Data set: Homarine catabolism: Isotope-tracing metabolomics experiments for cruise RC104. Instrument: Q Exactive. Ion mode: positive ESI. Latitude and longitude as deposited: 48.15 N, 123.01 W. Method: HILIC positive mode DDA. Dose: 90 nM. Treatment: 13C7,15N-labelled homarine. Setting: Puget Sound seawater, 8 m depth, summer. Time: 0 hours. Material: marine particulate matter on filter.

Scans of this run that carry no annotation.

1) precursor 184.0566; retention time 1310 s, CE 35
71.9063 44
74.9705 42
100.0246 70
117.0511 403
118.0351 262
119.9878 105
121.0199 42
126.8520 49
135.0614 297
135.9995 48
136.0456 256
136.9963 294
137.9711 47
137.9974 913
143.0301 166
143.0484 110
154.0098 79
155.0067 401
156.0078 999
160.0125 73
160.9230 102
161.0135 310
161.0408 578
161.0588 124
178.0232 88
178.9332 78
179.0239 470
179.0513 213

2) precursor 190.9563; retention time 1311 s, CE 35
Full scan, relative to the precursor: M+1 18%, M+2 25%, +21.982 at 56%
58.9676 38
69.8789 37
99.0636 42
104.0508 38
117.0744 43
137.0064 40
172.9460 53
190.9565 999

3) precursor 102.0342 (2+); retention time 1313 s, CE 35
52.2053 35
56.9655 369
58.0659 52
59.0611 57
60.9584 999
61.5937 38
67.5106 95
69.5376 36
70.0133 41
72.3785 43
74.0606 225
74.0971 82
78.9976 56
79.0185 361
85.0466 33
88.0237 216
97.0080 876
99.5315 38
110.5932 37
114.4212 35
120.0240 229
120.0326 46
126.8669 37
138.0841 41
138.4784 39
149.1247 38
192.8325 35

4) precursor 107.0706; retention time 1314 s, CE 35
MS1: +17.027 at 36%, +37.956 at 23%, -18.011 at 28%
60.9481 819
66.0343 799
70.0023 711
75.0110 999
79.0551 828
91.0546 908

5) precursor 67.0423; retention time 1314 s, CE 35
61.2352 747
61.5737 939
67.0424 999

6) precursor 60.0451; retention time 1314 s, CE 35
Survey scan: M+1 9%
60.0451 999
60.0815 7

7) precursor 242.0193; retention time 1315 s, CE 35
66.0599 62
87.9706 80
112.1152 74
115.0660 69
134.1465 73
150.9765 102
166.8308 91
167.0669 69
180.1746 89
194.8296 80
194.9871 236
195.9879 959
207.0710 68
211.0004 83
212.9975 161
213.9890 256
213.9984 999
216.9695 81
218.9666 717
219.0038 566
231.9995 88
236.9473 186
236.9682 132
237.0156 466

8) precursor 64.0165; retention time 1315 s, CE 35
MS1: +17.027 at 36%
50.8218 999
55.0271 974
59.3723 986
61.2226 873
61.3240 925

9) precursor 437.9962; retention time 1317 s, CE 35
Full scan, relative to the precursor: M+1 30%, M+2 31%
102.0840 124
181.1707 142
225.1201 138
274.8181 139
274.9596 999
411.2521 135

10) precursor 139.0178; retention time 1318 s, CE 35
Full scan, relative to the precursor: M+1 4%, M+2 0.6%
54.9468 65
56.9656 999
97.9917 138
116.0022 212
134.0129 267

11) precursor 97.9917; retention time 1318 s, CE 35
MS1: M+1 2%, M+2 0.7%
56.9656 999
74.9761 11

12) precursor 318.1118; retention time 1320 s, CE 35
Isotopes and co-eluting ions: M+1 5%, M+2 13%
70.0658 22
72.0441 25
94.0865 19
120.8826 18
128.0558 38
146.0666 29
168.8448 22
201.0067 63
215.8241 88
215.8373 97
216.0188 24
219.0169 118
230.0333 128
248.0438 434
254.0332 215
268.0491 66
270.0644 202
271.0601 23
272.0441 158
272.0801 168
286.0598 54
288.0753 153
290.0906 776
294.9378 25
295.0961 722
301.9973 24
313.1066 999
318.1114 101

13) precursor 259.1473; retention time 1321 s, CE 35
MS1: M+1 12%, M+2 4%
61.0638 117
69.0015 97
72.0271 159
101.0598 155
114.8867 127
194.9780 284
209.9673 200
212.9603 172
212.9655 137
212.9761 999
212.9885 734
217.1597 133
217.1814 782
230.9325 300
230.9998 122
231.1753 121
234.1153 136
235.9691 156
235.9918 814
236.0043 310
248.9432 142
253.9477 156

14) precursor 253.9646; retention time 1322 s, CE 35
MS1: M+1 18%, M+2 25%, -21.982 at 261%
56.9346 27
81.8706 27
86.0423 28
94.0121 27
212.9383 803
219.1115 132
230.9488 999
248.9465 348
253.9641 115

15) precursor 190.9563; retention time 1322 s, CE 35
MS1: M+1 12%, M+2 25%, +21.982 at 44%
50.9397 36
68.9929 37
86.1069 42
112.9955 38
126.8291 44
190.9564 999

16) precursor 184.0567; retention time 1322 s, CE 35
62.0670 50
100.0249 90
117.0511 451
118.0350 326
119.9875 191
130.8968 50
135.0616 408
135.9998 59
136.0192 47
136.0457 273
136.9965 321
137.9973 999
138.0431 68
143.0302 164
143.0484 91
155.0069 446
156.0078 977
160.0123 97
160.9235 112
161.0135 369
161.0407 736
161.0590 173
178.0229 137
178.9336 60
179.0239 502
179.0511 205
179.0690 62
184.0566 70

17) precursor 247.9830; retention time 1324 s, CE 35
57.9895 69
71.9609 74
113.0589 66
116.0793 66
121.9858 71
136.9875 75
141.0005 77
153.0861 68
154.9630 87
154.9981 825
170.0270 142
173.0085 239
178.0142 999
189.0411 76
198.9710 198
198.9878 98
206.9339 442
221.0855 146
221.0970 127
224.9444 695

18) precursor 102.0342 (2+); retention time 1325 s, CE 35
56.9655 323
58.0660 65
59.0612 61
60.9584 900
61.0590 29
67.5106 102
69.0891 29
74.0608 197
74.0971 117
76.5158 109
77.9952 31
78.9977 86
79.0185 310
88.0237 286
97.0080 999
99.6980 32
120.0239 194
120.0326 73
122.7813 32
123.6883 37
158.5332 43
168.1761 32

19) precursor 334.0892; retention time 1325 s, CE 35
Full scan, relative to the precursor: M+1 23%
56.9656 57
216.9841 52
226.9658 73
286.0413 93
288.0576 999
304.0523 96
306.0678 654
311.0731 165
329.0838 72

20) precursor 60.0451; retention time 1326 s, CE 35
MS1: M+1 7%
60.0451 999
60.0815 6

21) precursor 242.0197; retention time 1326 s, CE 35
63.0697 75
70.9300 73
71.9840 93
72.0236 86
72.0909 76
76.9061 75
120.9132 79
151.9772 98
194.9875 170
195.9877 999
200.9558 112
210.9647 74
212.9978 266
213.9890 297
213.9986 954
216.7483 79
216.8472 498
218.9663 588
219.0038 559
236.9476 149
236.9677 239
237.0148 510
242.0209 110

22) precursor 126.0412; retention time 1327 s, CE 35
68.9760 124
71.9154 157
85.0515 366
101.0254 999
102.0222 959
103.0256 883
119.0360 631
120.0145 204
120.0327 866
121.0153 932
121.0298 140
121.0360 749

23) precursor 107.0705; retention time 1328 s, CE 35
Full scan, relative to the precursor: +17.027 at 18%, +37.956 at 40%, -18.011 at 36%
64.0824 727
72.0509 783
91.0547 999
94.9923 682

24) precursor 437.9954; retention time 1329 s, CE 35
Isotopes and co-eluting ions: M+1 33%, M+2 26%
60.0721 93
215.1745 775
215.1875 310
251.9807 139
259.0643 110
274.9588 999
324.8266 117

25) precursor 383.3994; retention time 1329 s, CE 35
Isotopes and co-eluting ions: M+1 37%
85.0833 328
192.8312 347
193.1339 453
266.9576 999
282.9341 423
290.9235 715
308.9352 430

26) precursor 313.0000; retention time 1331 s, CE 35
66.0039 139
91.0547 999
134.9991 285
140.9383 120
149.0235 368
153.0095 272
158.0149 514
176.0255 377
181.0314 203
199.0412 266
215.0857 570
215.0988 733
271.9300 344
286.9063 594
289.9405 498
301.9746 134
304.9160 468

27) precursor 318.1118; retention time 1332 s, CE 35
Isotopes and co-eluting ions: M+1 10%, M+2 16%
69.0062 25
79.8927 21
126.8531 24
128.0559 32
134.8872 22
146.0664 41
201.0063 98
218.9846 69
219.0170 114
230.0332 140
230.0441 29
234.0282 26
236.0224 21
248.0435 465
254.0331 258
266.2793 27
268.0486 97
270.0645 211
270.9718 23
272.0435 176
272.0794 190
277.0498 22
286.0592 51
288.0749 202
290.0903 776
295.0959 784
313.1064 999
318.1125 90

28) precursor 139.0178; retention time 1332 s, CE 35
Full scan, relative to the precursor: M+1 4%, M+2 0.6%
56.9656 999
64.0809 94
93.9465 86
97.0805 88
116.0023 263
134.0126 279

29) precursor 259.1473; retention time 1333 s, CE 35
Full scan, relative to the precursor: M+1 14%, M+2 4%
78.9225 121
181.1162 134
203.1069 159
209.9678 260
212.9638 158
212.9763 999
212.9885 668
217.1586 242
230.9331 190
230.9635 131
230.9998 245
235.9710 184
235.9921 885
236.0050 427
248.9443 196
253.9677 155

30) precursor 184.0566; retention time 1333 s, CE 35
58.0088 43
71.8783 45
100.0249 100
117.0511 492
118.0352 296
119.9878 49
120.0144 53
122.9957 42
135.0615 271
136.0455 344
136.9963 344
137.9710 48
137.9973 999
141.0509 53
143.0303 193
143.0487 104
146.0086 45
155.0068 386
156.0077 912
158.0779 66
160.0119 69
161.0134 282
161.0408 609
161.0589 149
178.0232 117
178.9338 93
179.0238 543
179.0511 248

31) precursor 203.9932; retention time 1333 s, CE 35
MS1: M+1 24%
51.0512 37
71.9293 36
106.0456 32
136.9501 66
136.9878 98
146.0007 35
154.9981 999
160.0045 54
173.0088 350
175.8393 34
178.0141 717
180.9088 122
180.9915 31
197.9919 44
198.9194 55

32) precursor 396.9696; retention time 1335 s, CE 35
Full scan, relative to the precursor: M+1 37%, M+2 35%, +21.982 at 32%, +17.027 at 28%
72.0811 376
80.8802 354
147.8388 327
192.9889 614
210.9998 548
216.0057 938
234.0152 739
252.3174 376
310.6747 369
326.8863 999
329.7244 432
370.8976 858

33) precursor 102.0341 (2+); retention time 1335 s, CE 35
51.5950 34
56.9656 297
57.0706 37
58.0659 71
59.0612 48
60.9585 999
61.5717 34
61.9563 31
67.5107 61
70.0134 39
74.0608 202
74.0971 70
76.5158 102
78.9978 93
79.0185 337
84.0816 43
88.0238 223
90.5265 62
97.0081 833
99.5317 34
103.9131 29
120.0240 218
120.0331 28
126.9431 37
127.1801 33
136.6186 28
140.9284 27
154.8868 33

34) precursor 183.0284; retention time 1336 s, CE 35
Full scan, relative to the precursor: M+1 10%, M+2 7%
95.0859 13
110.0716 17
117.9815 10
118.9859 35
134.9988 23
135.9996 41
136.9963 851
153.0094 35
154.0103 37
155.0068 999
157.0112 16
159.0156 12
159.9239 10
160.0122 274
166.1340 13
177.0263 14
178.0228 476
183.0284 25

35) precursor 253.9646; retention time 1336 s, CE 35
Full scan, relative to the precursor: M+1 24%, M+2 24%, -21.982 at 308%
52.9158 26
57.0732 30
74.0502 29
113.9189 30
131.0700 31
152.8174 30
192.8194 29
201.1386 33
212.2626 40
212.9383 912
226.9652 33
230.9488 999
248.9468 390
250.7709 28
253.9652 135

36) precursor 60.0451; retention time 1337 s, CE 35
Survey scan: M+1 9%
60.0451 999
60.0815 8

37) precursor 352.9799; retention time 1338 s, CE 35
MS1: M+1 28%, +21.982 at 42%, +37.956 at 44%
88.8693 71
90.9598 74
135.8451 68
142.0836 77
192.9892 374
205.1408 92
211.0000 296
214.1656 999
216.0055 330
234.0161 285
239.0209 158
301.9993 147
326.8851 206
328.8558 93

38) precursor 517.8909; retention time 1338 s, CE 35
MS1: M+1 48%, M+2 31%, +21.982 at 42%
51.0455 830
80.9044 919
355.3071 999
369.6733 944

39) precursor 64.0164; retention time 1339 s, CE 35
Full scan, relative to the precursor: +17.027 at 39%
53.1932 999
61.0245 958

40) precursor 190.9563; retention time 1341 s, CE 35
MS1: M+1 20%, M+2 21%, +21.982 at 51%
53.0676 32
58.9693 44
72.0995 36
100.1332 34
140.1681 34
190.9563 999

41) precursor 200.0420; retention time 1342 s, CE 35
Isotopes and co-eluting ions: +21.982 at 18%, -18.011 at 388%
69.0707 111
70.0740 76
74.0970 107
108.0898 85
130.0683 82
132.9659 173
135.9917 166
135.9997 418
145.8572 72
150.9765 379
153.0094 168
154.0042 94
154.0102 524
156.9288 104
158.9788 82
159.0157 603
168.9870 112
176.0255 111
176.9802 335
176.9887 173
177.0263 999
194.9868 414
200.0423 157

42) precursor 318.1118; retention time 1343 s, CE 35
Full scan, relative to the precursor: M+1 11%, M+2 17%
105.9414 20
128.0560 41
130.0718 26
201.0069 44
219.0166 104
224.9436 31
230.0327 106
248.0437 489
254.0333 241
254.0536 22
268.0489 115
268.9450 23
270.0643 178
272.0442 147
272.0798 179
272.0946 27
286.0590 39
288.0750 163
290.0906 764
294.9372 66
295.0657 29
295.0958 684
313.1064 999
318.1128 129

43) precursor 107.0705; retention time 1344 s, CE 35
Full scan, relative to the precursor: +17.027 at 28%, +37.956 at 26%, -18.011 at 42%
72.0420 728
91.0548 999

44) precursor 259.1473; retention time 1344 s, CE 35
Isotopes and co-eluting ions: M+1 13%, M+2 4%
103.9248 109
132.9255 108
147.0674 105
160.9985 106
191.9579 159
194.9776 126
209.9677 250
212.9639 136
212.9760 999
212.9884 696
214.1224 115
217.1584 139
217.9826 112
230.9327 250
235.9703 124
235.9920 704
236.0047 320
253.9802 168

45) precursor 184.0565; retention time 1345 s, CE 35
71.9810 50
117.0513 459
118.0352 290
119.9880 121
135.0616 327
135.9998 56
136.0454 321
136.9964 307
137.9973 887
138.0432 58
143.0302 264
143.0484 113
154.0102 79
155.0069 410
156.0078 999
160.0123 114
160.9236 65
161.0132 331
161.0408 663
161.0589 184
161.0658 53
178.0231 133
178.9338 67
179.0054 70
179.0239 501
179.0512 200

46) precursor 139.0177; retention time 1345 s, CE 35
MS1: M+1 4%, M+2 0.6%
56.9656 999
97.9919 256
116.0021 177
128.8648 121
134.0125 333

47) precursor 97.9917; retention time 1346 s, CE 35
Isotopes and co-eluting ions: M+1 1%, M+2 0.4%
56.9656 999
74.9760 14

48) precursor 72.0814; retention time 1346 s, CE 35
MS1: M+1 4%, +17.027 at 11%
53.0394 7
55.0550 193
56.0502 8
57.0581 79
72.0815 999

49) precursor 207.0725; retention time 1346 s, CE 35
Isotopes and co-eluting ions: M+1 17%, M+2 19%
58.9417 257
91.8574 320
100.0248 434
131.9234 348
143.0303 999
164.9059 275
179.0056 351
198.9709 986

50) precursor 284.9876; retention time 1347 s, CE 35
51.9660 88
55.0258 68
75.9164 74
75.9616 73
117.0129 73
128.9536 162
137.9354 77
141.0228 88
143.9247 92
176.9503 75
214.2488 999
261.9893 123

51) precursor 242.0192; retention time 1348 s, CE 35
90.0422 61
108.8674 56
127.0746 65
133.9665 71
172.1161 64
194.9870 175
195.9878 999
210.9652 70
212.9976 156
213.9889 253
213.9987 869
218.9664 603
219.0039 473
236.9368 75
236.9673 138
237.0150 281
237.8706 65
239.7255 58
